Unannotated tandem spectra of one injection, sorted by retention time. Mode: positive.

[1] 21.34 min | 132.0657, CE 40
69.0701 4
86.0964 100

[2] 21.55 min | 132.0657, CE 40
69.0700 4
86.0964 100

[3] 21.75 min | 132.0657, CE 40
69.0700 4
86.0964 100

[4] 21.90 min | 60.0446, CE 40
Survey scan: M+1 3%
52.3785 100

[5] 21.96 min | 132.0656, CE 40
69.0700 5
86.0964 100

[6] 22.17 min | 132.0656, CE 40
69.0700 4
86.0964 100

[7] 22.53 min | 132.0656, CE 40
69.0699 4
86.0964 100

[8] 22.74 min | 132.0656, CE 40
69.0699 4
86.0964 100

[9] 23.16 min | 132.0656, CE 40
69.0699 3
86.0964 100

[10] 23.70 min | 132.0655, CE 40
69.0699 5
86.0964 100

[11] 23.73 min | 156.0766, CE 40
58.0653 46
81.0450 20
110.0713 22
138.0660 100
156.0785 70

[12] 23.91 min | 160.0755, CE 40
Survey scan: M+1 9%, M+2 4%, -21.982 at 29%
50.6098 57
60.0810 86
92.2407 61
103.0394 100
157.4974 69

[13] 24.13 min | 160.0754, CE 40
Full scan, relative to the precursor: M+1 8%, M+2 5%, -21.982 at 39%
56.8897 32
60.0812 52
67.9768 37
102.0910 50
103.0390 100
105.0698 55
111.9629 40

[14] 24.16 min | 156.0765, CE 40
58.0653 39
138.0661 100
156.0802 83

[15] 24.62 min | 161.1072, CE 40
58.4687 23
58.7035 24
91.2438 24
97.4571 25
105.2162 27
123.1968 27
123.6906 28
144.0808 100
161.1075 75

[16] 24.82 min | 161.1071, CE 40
77.0245 19
144.0808 80
161.1077 100

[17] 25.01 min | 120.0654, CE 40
52.0185 53
56.0498 56
74.0598 100
102.0911 90
120.0632 87

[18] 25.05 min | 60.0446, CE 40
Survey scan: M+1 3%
58.1314 100

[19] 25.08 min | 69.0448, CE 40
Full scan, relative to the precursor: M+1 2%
69.0448 100

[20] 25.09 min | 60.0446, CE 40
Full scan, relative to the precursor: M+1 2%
59.0606 16
59.8393 2
60.0446 100
60.0810 49

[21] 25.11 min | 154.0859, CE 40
136.0761 79
154.0859 100

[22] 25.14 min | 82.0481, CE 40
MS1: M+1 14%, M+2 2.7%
54.0341 100
55.0009 70
55.0375 54
82.0485 56

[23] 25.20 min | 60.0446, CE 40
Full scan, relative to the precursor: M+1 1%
51.4892 100

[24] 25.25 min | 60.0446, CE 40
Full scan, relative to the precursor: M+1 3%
51.6277 84
52.0427 89
57.0124 92
60.0444 100

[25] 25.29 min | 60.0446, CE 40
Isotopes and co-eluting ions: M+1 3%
54.8107 2
55.3490 3
60.0446 100

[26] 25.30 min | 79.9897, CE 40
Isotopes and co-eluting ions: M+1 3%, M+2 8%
50.9739 81
52.0186 86
53.3782 92
57.9199 100

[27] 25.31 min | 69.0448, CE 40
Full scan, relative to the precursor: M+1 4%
69.0448 100

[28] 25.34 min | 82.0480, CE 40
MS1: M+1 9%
54.0341 100
55.0375 65
82.0483 76

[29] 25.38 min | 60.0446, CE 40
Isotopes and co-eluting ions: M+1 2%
59.4426 100

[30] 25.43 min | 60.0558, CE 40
59.0606 49
59.8913 3
60.0446 100
60.0557 22
60.0640 15
60.0810 13

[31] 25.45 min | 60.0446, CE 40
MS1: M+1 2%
51.0275 58
51.2636 70
51.2894 64
52.4271 79
54.6771 65
54.9354 59
55.0502 58
56.3671 66
56.4740 67
56.8512 75
57.4719 100
57.5674 81
57.7415 77
57.9808 69
60.0443 83

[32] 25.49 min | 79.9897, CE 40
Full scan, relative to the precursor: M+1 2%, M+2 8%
52.4107 88
57.7828 86
62.8503 100
65.7061 93

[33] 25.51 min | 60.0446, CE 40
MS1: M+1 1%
53.3696 2
53.5885 2
60.0446 100

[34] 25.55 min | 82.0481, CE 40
53.9978 42
54.0341 100
55.0374 64
57.5391 41
59.2734 44
64.3661 33
66.3984 33
71.1819 34
73.4574 38

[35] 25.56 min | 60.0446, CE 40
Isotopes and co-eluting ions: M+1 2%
53.0010 100

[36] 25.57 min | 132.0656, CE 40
50.9881 3
69.0698 6
86.0964 100
107.9958 4

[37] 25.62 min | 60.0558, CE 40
50.5728 8
60.0557 100

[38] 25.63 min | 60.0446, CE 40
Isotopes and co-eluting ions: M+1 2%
55.2151 100

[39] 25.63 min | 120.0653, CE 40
52.0184 100
79.0288 81
88.0197 26

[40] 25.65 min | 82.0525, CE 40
53.9976 67
54.0342 100
55.0376 92

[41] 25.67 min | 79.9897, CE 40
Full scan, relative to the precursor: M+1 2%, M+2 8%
50.4628 95
50.7742 92
53.2619 100

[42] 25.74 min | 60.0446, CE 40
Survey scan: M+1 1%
54.3964 100

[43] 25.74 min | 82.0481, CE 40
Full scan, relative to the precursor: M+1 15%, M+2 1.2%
53.9976 76
54.0340 92
54.2965 74
55.0375 100
69.3829 90

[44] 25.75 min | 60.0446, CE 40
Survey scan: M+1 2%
55.0385 3
56.8348 2
60.0446 100

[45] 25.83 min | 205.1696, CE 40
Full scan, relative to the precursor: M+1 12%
83.9471 1
99.0553 1
136.0755 1
149.1098 1
175.8603 1
205.1698 100

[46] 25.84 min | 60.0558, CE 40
59.0606 100
59.5826 3
60.0446 83
60.0557 34
60.0640 20
60.0810 15

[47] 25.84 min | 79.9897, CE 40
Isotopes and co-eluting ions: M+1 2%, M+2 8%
50.3553 100
53.3273 90
59.5693 96

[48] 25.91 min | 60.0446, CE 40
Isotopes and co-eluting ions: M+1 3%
50.2389 67
50.4831 83
51.3813 100
51.5169 77
51.5841 72
51.5865 81
51.7814 79
51.9957 88
52.2614 81
52.4479 83
53.6164 93
54.2559 78
55.8589 71
55.8703 83
55.9075 77
55.9349 74
56.0893 74
56.8803 78
57.9488 77

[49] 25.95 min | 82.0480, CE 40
54.0341 73
55.0374 100

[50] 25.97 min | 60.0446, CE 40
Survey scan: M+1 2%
59.0606 100
60.0446 82
60.0557 31
60.0639 25
60.0809 11

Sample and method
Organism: Mus musculus
MS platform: Thermo Q Exactive Orbitrap
Sample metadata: extract: 80% methanol; material: T cells; chromatography: HILIC; XBridge Amide (100 x 4.6mm,3.5um)
